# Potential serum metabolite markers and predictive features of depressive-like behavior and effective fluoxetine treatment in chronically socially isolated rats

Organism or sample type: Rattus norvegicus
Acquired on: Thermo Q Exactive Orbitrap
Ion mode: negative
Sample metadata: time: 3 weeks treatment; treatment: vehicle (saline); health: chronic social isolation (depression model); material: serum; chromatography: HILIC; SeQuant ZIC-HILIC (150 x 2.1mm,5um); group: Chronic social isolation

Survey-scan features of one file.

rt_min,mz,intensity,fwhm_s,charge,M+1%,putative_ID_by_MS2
0.14,61.988,1.5e6,24,-,-,
0.32,89.025,8.1e6,21,-,-,
0.49,61.988,1.3e6,18,-,-,
0.55,89.025,7.3e6,14,1,0,
0.61,149.996,4.9e5,11,-,-,
0.85,465.305,1.4e7,10,-,-,
0.85,279.163,8.7e6,17,-,-,
0.85,265.148,7.6e6,10,-,-,
0.85,293.179,3.6e6,14,1,15,C14H29O4S-
0.85,165.057,1.8e6,21,-,-,
0.85,309.174,1.7e6,10,-,-,
0.91,230.997,5.9e7,10,-,-,
0.91,151.041,9.5e6,14,-,-,
0.96,201.023,4.7e7,10,-,-,
0.96,325.184,3.1e6,14,-,-,C18H29O3S-
0.96,311.169,2.8e6,14,-,-,C17H27O3S-
0.96,336.226,7.9e5,10,-,-,
0.96,267.160,6.2e5,10,-,-,
0.96,209.119,5.5e5,17,-,-,
1.02,89.025,1.5e7,10,1,3,
1.02,129.057,1.2e7,10,-,-,
1.02,112.987,6.3e6,10,-,-,
1.02,117.057,3.3e6,17,-,-,
1.02,137.026,3.3e6,21,-,-,
1.02,181.088,3.2e6,17,1,11,
1.02,178.052,2.7e6,17,1,9,
1.02,351.218,2.7e6,10,-,-,
1.02,131.073,2.6e6,10,-,-,
1.02,367.213,2.3e6,14,1,22,
1.02,173.083,2.1e6,17,-,-,
1.02,91.004,9.1e5,10,-,-,
1.02,187.098,9.0e5,21,-,-,
1.02,201.114,8.9e5,21,-,-,
1.02,201.057,8.7e5,10,-,-,
1.02,144.047,8.6e5,10,-,-,
1.02,159.067,7.8e5,21,-,-,
1.02,137.098,7.4e5,17,-,-,
1.02,153.057,7.2e5,21,-,-,
1.02,87.009,6.4e5,14,-,-,
1.02,132.869,5.4e5,14,-,-,
